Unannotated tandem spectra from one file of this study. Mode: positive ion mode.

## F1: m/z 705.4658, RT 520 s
strong (>30%): 538.8441 191.1294 486.3256 103.0761 460.4857 629.3914 696.2177 250.1859 703.4415 702.0088 131.0910 636.4241 179.1098 387.7675

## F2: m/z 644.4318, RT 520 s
strong (>30%): 103.0777 397.0048 133.0870 145.1245 129.0939 133.0888 424.4570 345.2379 368.9055 133.0907 470.0776 425.9658 452.2958 426.3018

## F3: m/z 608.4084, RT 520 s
strong (>30%): 133.0888 103.0761 101.0613 191.1272 103.0793 133.0852
medium (5-30%): 102.0694 323.2350 481.9723 314.6922 291.8603 354.9894 366.7445 313.8910

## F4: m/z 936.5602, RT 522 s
strong (>30%): 105.0720 105.0703 936.5694 133.0870 133.0888 936.5645 936.5597 936.5742
medium (5-30%): 936.5549 133.0852 133.0907 177.1168 105.0687 121.0676

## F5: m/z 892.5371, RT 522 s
strong (>30%): 105.0720 892.5438 892.5485 105.0703 133.0870 892.5391 133.0888
medium (5-30%): 892.5344 105.0687 105.0736 133.0907 131.0874 117.0945 225.1315

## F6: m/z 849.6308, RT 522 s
strong (>30%): 117.0945 117.0911 133.0888 105.0720 117.0928
medium (5-30%): 124.0820 121.0641 661.9257 115.0786 849.6426 849.6334 99.0821 849.6379 849.6241

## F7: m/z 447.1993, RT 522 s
strong (>30%): 365.1484 383.1602 424.1934 406.1756 424.1868
medium (5-30%): 425.1866 211.9664 442.1932 401.1719 366.1547 122.0590 365.1605 406.1820 426.1876

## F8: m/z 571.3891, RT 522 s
strong (>30%): 175.1162 133.0870 133.0888 131.0892 109.0781 322.8999 360.7410 149.0282 191.1316 101.0597 205.1408 256.1803 116.0844 177.1147

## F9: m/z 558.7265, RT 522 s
strong (>30%): 103.0777 191.1294 367.2350 508.2824 553.5798 133.0888 145.1226 337.2308 346.9106 335.2228 235.1565 117.0928 203.1674 324.1818

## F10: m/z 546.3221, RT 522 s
strong (>30%): 105.0720 105.0736 105.0703 106.0754
medium (5-30%): 133.0870 105.0687 544.3420 115.0786 294.2029 537.3118 125.0026 243.1523 443.9462 519.3040

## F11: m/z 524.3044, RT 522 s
strong (>30%): 105.0703 105.0720
medium (5-30%): 105.0687 105.0736 106.0754 463.2638 106.0738 463.7708 524.3071
weak (<5%): 195.0821 122.0712 106.0705 107.0788 524.3035

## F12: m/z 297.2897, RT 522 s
strong (>30%): 95.0869 155.1434 125.0963 108.0934 148.1268 96.0911 197.1823 297.2928 221.2291
medium (5-30%): 278.2226 121.1023

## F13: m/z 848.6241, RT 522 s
strong (>30%): 105.0703 133.0888 133.0870 105.0720 105.0736 147.0842
medium (5-30%): 848.6341 147.0823 117.0945 103.0777 848.6249 175.1350 121.0676 133.0852

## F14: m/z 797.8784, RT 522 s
strong (>30%): 133.0870 133.0888 124.0803 797.8712 411.9510 117.0928 147.1034 369.9077 421.2887 505.3617 424.7859 177.1147 519.3616 418.9339

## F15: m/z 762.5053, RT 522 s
strong (>30%): 133.0888 133.0870 101.0613 760.8472 105.0703 760.4680
medium (5-30%): 103.0745 129.0903 760.5421 124.0820 760.5508 102.0678 131.0711 386.2690

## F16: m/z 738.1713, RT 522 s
strong (>30%): 133.0870 133.0888 109.0781 103.0761
medium (5-30%): 129.0957 101.0597 129.0903 367.2652 735.9899 271.1877 736.2385 102.0694 124.0820 264.1761

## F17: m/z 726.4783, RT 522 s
strong (>30%): 133.0888 133.0870 103.0777 103.0761 129.0921 129.0939 116.0861
medium (5-30%): 109.0781 109.0748 145.1245 133.0852 191.1316 491.3253 147.1053

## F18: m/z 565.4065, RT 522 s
strong (>30%): 133.0888 560.3674 103.0761 101.0979 117.0928 315.2419 147.1073 560.3636 263.8269 311.2090 373.4356 145.1245 278.7078 361.9275

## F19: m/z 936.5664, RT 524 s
strong (>30%): 105.0703 936.5742 936.5597 936.5694 133.0870 106.0738 134.0898 133.0888 105.0720 105.0687
medium (5-30%): 106.0754 105.0736 936.5790 133.0925

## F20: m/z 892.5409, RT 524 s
strong (>30%): 892.5391 133.0888 105.0703
medium (5-30%): 105.0736 131.0874 225.1291 892.5438 105.0671 892.5485 177.1147 892.5532 892.5344 135.1036 131.0892

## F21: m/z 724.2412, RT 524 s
strong (>30%): 109.0781 133.0888 103.0761 103.0777 116.0844 102.0678 109.0765 133.0870 101.0645 601.9109 713.4478 719.7381 101.0613 103.0745

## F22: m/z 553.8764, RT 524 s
strong (>30%): 133.0870 118.0833 133.0907 124.0820 133.0888 263.1882 323.2322 291.1992
medium (5-30%): 103.0777 352.7509 101.0597 221.1445 282.8651 361.9876

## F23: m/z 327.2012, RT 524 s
strong (>30%): 186.2260

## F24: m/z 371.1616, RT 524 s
strong (>30%): 371.1640 371.1671 186.1505
medium (5-30%): 329.2031 371.1610 329.2002

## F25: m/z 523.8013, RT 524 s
strong (>30%): 105.0703 105.0720 105.0736
medium (5-30%): 463.2570 245.1549 223.1347 242.1677 263.1882 239.1353 124.0820 235.1541 219.1632 223.8860 105.0687

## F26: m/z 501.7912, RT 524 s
strong (>30%): 105.0703 105.0720 106.0770 106.0657
medium (5-30%): 157.0229 121.0676 199.1376 105.0736 423.2435 125.0008 105.0930 177.0495

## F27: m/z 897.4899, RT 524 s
strong (>30%): 129.0939 897.5031 133.0888 782.0507 895.5443 249.1696 131.0711 513.3505 131.1073 249.1746 135.1036 106.0738 680.9661 165.1045

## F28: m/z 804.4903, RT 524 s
strong (>30%): 133.0870 105.0720 804.4912 804.4867 133.0888 804.4957 804.4822
medium (5-30%): 105.0703 804.5002 802.8874 131.0892 105.0736 134.0916 787.4559

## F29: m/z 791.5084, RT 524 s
strong (>30%): 133.0870 133.0888 133.0852 124.0838 102.0678 129.0921 789.8568
medium (5-30%): 789.5282 134.0898 177.1147 789.5193 99.0805 133.0907 789.5327

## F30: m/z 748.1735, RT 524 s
strong (>30%): 133.0870 133.0888 147.1034 101.0979 103.0761 177.1147 101.0613 117.0928 129.0939 191.1294 221.1422 133.0852 746.1767 746.0127

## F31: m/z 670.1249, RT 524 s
strong (>30%): 133.0888 133.0870 177.1147 133.0907 101.0613 147.1015
medium (5-30%): 103.0761 666.1158 109.0765 412.2686 413.4759 362.2312 379.2511 101.0645

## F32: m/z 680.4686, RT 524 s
strong (>30%): 133.0870 103.0777 133.0888 102.0710 101.0979 145.1245 101.0613 161.1186 322.7352 129.0939 674.4744 678.4611 418.8434 147.1053

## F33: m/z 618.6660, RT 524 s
strong (>30%): 102.0678 103.0761 133.0870 368.0530 288.8552 361.7321 489.8517 235.1565 338.9015 381.9486 260.1590 463.3182 189.1334 422.2818

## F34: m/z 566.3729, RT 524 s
strong (>30%): 133.0870 103.0777 133.0888 177.1147 133.0852 191.1316 182.1256 177.1126 102.0678 129.0921 109.0781 332.2205 227.1633 146.0951

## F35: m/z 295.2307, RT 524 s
strong (>30%): 277.2192 95.0915 231.2279 186.1354 107.0869 97.1007 123.1228 241.2022 109.0666 167.1086 277.2140
medium (5-30%): 211.1045 277.2271 109.1012

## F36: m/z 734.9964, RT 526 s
strong (>30%): 133.0888 133.0870 127.0766 129.0921 103.0761 115.0786 731.4824 147.1015
medium (5-30%): 470.5711 101.0613 147.1034 109.0748 427.0460 415.7927

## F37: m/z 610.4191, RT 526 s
strong (>30%): 103.0745 133.0888 602.7448 115.0769 455.2986 288.2083 374.2331 133.0870 363.9807 102.0678 365.7466 346.2369 348.2570 381.7633

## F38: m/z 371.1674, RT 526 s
strong (>30%): 371.1671 105.0703
medium (5-30%): 329.2088

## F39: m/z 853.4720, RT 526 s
strong (>30%): 133.0888 851.9150 101.0629 103.0777 109.0798 101.0597 129.0921 133.0870 133.0907 124.0820 851.5783
medium (5-30%): 479.7995 177.1126 851.9103

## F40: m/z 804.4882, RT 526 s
strong (>30%): 105.0703 804.4957 804.4912 105.0720 133.0888 804.4867 133.0870
medium (5-30%): 177.1147 105.0736 804.4822 771.8537 787.4648 165.0923 800.0153

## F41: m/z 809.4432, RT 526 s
strong (>30%): 103.0777 133.0870 116.0844 789.4882 809.4471 809.4382 807.8923 193.0524 147.1053 809.4426 133.0888 101.0565 177.1147 102.0678

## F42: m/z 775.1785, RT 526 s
strong (>30%): 133.0870 177.1147 103.0777 103.0761 133.0888 775.1807 102.0694 775.1851 775.1763
medium (5-30%): 775.1895 773.2021 109.0781 131.0892 101.0597

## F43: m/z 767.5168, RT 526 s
strong (>30%): 103.0761 133.0870 102.0678 103.0777 578.3758 514.3463 177.1126 761.8369 101.0613 425.9788 557.0915 101.0597 636.1053 765.5009

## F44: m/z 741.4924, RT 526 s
strong (>30%): 133.0870 133.0888 102.0694 103.0761 177.1147 102.0678 133.0907
medium (5-30%): 101.0613 145.0864 162.1251 109.0798 259.1837 101.0597 115.0769

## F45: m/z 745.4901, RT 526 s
strong (>30%): 133.0888 324.2159 124.0750 465.5421 151.0840 685.7745 102.0678 316.7138 460.2959 728.8947 400.7700 685.6835 133.0870 423.7704

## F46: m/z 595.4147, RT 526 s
strong (>30%): 133.0870 133.0888 109.0781 254.1432 587.4026 117.0945 369.2576 590.6357 313.7482 325.1955 263.7037 355.0102 592.6498 129.0921

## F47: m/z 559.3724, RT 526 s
strong (>30%): 133.0870 109.0765 191.1337 347.2433 511.2938 386.2721 310.9609 448.8107
medium (5-30%): 524.6691 95.0853 101.0820 320.2079 381.9301 293.7071

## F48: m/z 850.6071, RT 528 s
strong (>30%): 850.6147 850.6055
medium (5-30%): 850.5963 177.1147 117.0945 133.0925 117.0911 99.1167 155.1808 133.0870 811.8498 118.0953 114.1380 175.1015

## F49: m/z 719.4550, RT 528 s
strong (>30%): 133.0888 133.0870 653.4153 391.2668 525.8497 103.0745 103.0777 464.2677 708.2360 643.9089 444.4991 716.1475 364.9673 624.9077

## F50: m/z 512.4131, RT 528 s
strong (>30%): 495.3899 512.4200 495.3934 512.4164
medium (5-30%): 495.3969 327.2019 313.2306 495.3864 133.0907 496.3963 290.1108 431.1148 307.2242 327.2048

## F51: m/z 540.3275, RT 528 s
strong (>30%): 105.0720 133.0888 105.0703 419.2445 523.3017 419.2412
medium (5-30%): 419.2477 121.0676 524.3108 315.1802 199.1332 419.2509 105.0736 344.8798

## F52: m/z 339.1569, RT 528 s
strong (>30%): 339.1576 339.1605 142.9416
medium (5-30%): 233.2291 239.2624
weak (<5%): 144.9399

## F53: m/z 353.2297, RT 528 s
strong (>30%): 237.1161 237.1137 293.1738
medium (5-30%): 237.1113 209.1231 294.1812 140.0842 153.0640 297.1675 181.1246 163.1347 293.2225 279.1591 209.1299

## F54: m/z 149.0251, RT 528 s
strong (>30%): 149.0263 121.0310
weak (<5%): 134.0147 120.9945 122.0363

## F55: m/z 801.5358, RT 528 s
strong (>30%): 133.0870 133.0888 147.1034 102.0694 109.0765 109.0781 131.0729 103.0761 103.0777
medium (5-30%): 124.0838 124.0820 131.0892 144.0793 160.1112

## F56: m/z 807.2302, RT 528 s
strong (>30%): 133.0870 133.0888 109.0765 133.0907 103.0761 131.0892 101.0597 143.1098
medium (5-30%): 807.2277 102.0678 147.1015 131.0910 177.1147 129.0939

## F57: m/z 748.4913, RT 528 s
strong (>30%): 133.0888 133.0870
medium (5-30%): 103.0793 147.1053 117.0928 102.0694 133.0852 102.0678 746.8114 134.0916 133.0834 133.0907 124.0838 101.0613

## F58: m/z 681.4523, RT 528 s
strong (>30%): 133.0888 103.0761 109.0765 133.0870 398.2684 481.8856 303.9066 191.1294 235.1541 348.9917 101.0613 103.0777 177.1147
medium (5-30%): 101.0597

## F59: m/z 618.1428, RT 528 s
strong (>30%): 103.0777 193.0524 323.8518 133.0888 378.2085 255.8263 254.8364 309.6915 101.0613 376.2136 151.0821 130.0473 282.1586 167.1188

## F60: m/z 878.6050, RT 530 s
strong (>30%): 878.6053 878.5959
medium (5-30%): 227.2038 228.2029 177.1126 133.0907 99.1167 838.2483 728.8947
weak (<5%): 861.5775

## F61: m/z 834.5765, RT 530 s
strong (>30%): 834.5784 834.5829 227.2014
medium (5-30%): 834.5739 227.2062 834.5875 227.2038 834.5693 133.0870 133.0888 133.0852 177.1168 228.2077 131.0729

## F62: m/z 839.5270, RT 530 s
strong (>30%): 839.5345 839.5391 839.5253 110.0375 102.0694 109.0781 444.9656 133.0834 465.7160 133.0870
medium (5-30%): 147.1053 193.0524 208.1553 103.0761

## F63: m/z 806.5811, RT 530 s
strong (>30%): 133.0888 806.5858 806.5902 97.1022
medium (5-30%): 134.0916 178.1214 117.0945 177.1168 249.1497 806.5768 465.2762 155.1788 644.3340 789.5548

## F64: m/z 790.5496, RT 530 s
strong (>30%): 790.5542 790.5587
medium (5-30%): 227.2038 227.2062 133.0888 133.0870 227.2014
weak (<5%): 227.1990 228.2077 773.5273 110.0375 228.2053 133.0852 183.1763

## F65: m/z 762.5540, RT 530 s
strong (>30%): 762.5568 762.5524 133.0888 762.5612
medium (5-30%): 99.1167 131.0729 559.2643 131.0711 117.0945 746.5350 99.1183 155.1808 97.1022 133.0870

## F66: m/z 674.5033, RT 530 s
strong (>30%): 674.5072 674.5031 674.5113
medium (5-30%): 133.0888 657.4772 133.0870 657.4813 657.4731
weak (<5%): 657.4893 177.1147 133.0852 131.0729 155.1827 134.0898

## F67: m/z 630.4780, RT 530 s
strong (>30%): 630.4821 630.4861 630.4781
medium (5-30%): 630.4742 613.4611 133.0888 309.1884 102.0694
weak (<5%): 613.4572 99.1167 177.1168 177.1147 615.4549 613.4493

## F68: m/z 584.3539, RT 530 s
strong (>30%): 133.0870 105.0720 103.0777 105.0703
medium (5-30%): 567.3318 121.0676 463.2604 281.1720 121.0658 121.0693 463.2740 147.1015 177.1105 205.1408

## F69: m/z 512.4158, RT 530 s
strong (>30%): 495.3899 512.4200 512.4093 133.0888 512.4164 327.1991
medium (5-30%): 495.3864 133.0852 327.2019 495.3934 346.3016 312.2190 133.0870 301.2760

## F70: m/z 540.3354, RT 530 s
strong (>30%): 523.3090 419.2412 177.1126 315.1858 101.0629 233.1688 146.0970 124.0785 355.2187 155.1040 133.0834 184.1229 249.1671 131.0892

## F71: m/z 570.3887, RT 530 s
strong (>30%): 133.0888 145.1226 133.0852 101.0979 248.8405 358.7388 146.1275 103.0777 565.3649 158.0920 241.1777 383.0056 437.9566 355.7281

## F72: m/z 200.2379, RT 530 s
strong (>30%): 200.2386 200.2408
medium (5-30%): 200.2363

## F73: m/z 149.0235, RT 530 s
strong (>30%): 149.0263 121.0293
medium (5-30%): 122.0328

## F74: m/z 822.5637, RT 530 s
strong (>30%): 133.0888 133.0907 103.0793 129.0921 109.0748 131.1055 206.0539 204.1371 133.0852 133.0870
medium (5-30%): 632.4120 424.9488 532.6918 822.5516

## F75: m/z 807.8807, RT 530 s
strong (>30%): 133.0870 109.0765 129.0921 124.0838 101.0613 123.0947 109.0781 131.0892 103.0761 133.0888 99.0821 367.7439
medium (5-30%): 582.3579 406.2807

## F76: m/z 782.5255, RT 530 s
strong (>30%): 133.0907 103.0777 103.0745 133.0852 101.0597 101.0613 133.0870 298.1763 177.1105 103.0729 145.1226 147.1034 780.7741 102.0694

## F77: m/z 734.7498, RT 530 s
strong (>30%): 103.0761 133.0870 133.0888 102.0694 129.0921 101.0629 131.0910 133.0907
medium (5-30%): 103.0745 145.1245 732.4786 133.0852 147.1034 161.1186

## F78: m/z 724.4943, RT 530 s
strong (>30%): 133.0870 109.0765 133.0888 103.0761 133.0907 124.0803 386.9464 351.8196 101.0597 295.6956 131.0711 459.8180 129.0939 323.2265

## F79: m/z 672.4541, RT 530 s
strong (>30%): 133.0870 672.4608 102.0694 666.1199
medium (5-30%): 133.0888 667.7605 177.1147 389.0568 117.0928 191.1272 102.0678 133.0907 102.0710 672.4567

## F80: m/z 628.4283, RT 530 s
strong (>30%): 133.0888 177.1147 622.4254 133.0907 191.1294 101.0597 321.2550 622.7605 124.0838 134.0898 177.1168 320.7595 124.0803
medium (5-30%): 129.0903

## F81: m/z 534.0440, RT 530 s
strong (>30%): 103.0761 101.0979 278.7104 133.0888 101.0613 221.1398 233.1760 103.0777 133.0834 395.2592 265.1633 354.2276 285.6974 298.1763

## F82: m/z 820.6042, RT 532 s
strong (>30%): 133.0870 820.5948 820.5994 820.6039 133.0852 103.0392 424.9586 425.2811 127.1496 756.9466 99.0821 103.0761 551.8485 124.0855

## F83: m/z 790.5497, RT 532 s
strong (>30%): 790.5542 790.5587 790.5498
medium (5-30%): 133.0888 227.2014 227.2038 133.0870 227.2062 227.2085 773.5097 228.2077
weak (<5%): 177.1126 102.0678 133.1125

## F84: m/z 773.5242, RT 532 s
strong (>30%): 133.0870 227.2014 227.2038 227.2062 101.0613 133.0834 134.0934 221.1398 115.0786 129.0921 124.0838
medium (5-30%): 206.0630 102.0678 504.9887

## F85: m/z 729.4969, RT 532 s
strong (>30%): 729.5049 227.2014 227.2038 133.0870 729.5007
medium (5-30%): 353.2141 227.2062 227.1990 729.4964 227.2085 509.8405 359.2838 729.4879 131.0711

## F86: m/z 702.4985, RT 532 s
strong (>30%): 702.5029
medium (5-30%): 227.2038 133.0888
weak (<5%): 685.4725 228.2077 686.4824 686.4741 359.2838 109.1029 177.1168

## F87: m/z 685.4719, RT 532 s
strong (>30%): 227.2038 685.4766 685.4725
medium (5-30%): 227.2062 227.1990 133.0888 133.0870 359.2838 228.2101 228.2077 102.0694
weak (<5%): 221.1422 133.0907 172.9460

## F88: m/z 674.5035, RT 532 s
strong (>30%): 674.5072
medium (5-30%): 674.5031 674.4990 657.4853 133.0888 657.4813 658.4825 657.4731 161.1166 243.2263 117.0911 507.3922 133.0870 221.1375

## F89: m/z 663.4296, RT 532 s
strong (>30%): 663.4308 663.4349
weak (<5%): 661.4826 661.4785 131.0910 661.4907 661.4948 568.0923 661.4744 227.2038 266.1704 228.2053 643.4518 471.2604

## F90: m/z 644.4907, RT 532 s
strong (>30%): 644.4985 228.2077 177.1147 228.2053 644.4905
medium (5-30%): 642.4461 644.4865 133.0888 241.1531 644.4945 644.4825 565.1357 267.1743 227.1609

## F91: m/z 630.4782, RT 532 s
strong (>30%): 630.4821
medium (5-30%): 630.4781 630.4861 613.4532 133.0888 613.4611
weak (<5%): 613.4572 613.4493 613.4454 133.0925 614.4674 287.2621 614.4556 99.1167

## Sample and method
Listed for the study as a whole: Penicillium atramentosum, Vibrio cholerae O1 biovar El Tor
Acquired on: timsTOF fleX
Preparation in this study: LC-TIMS-MS/MS and MALDI-TIMS-qTOF imaging on a timsTOF fleX; samples at 1 mg/mL in methanol.
This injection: method: timsTOF fleX
Dataset: TIMSCONVERT Raw Data LC-TIMS-MS/MS MALDI-TIMS-qTOF-DD MAALDI-TIMS-qTOF-IMS
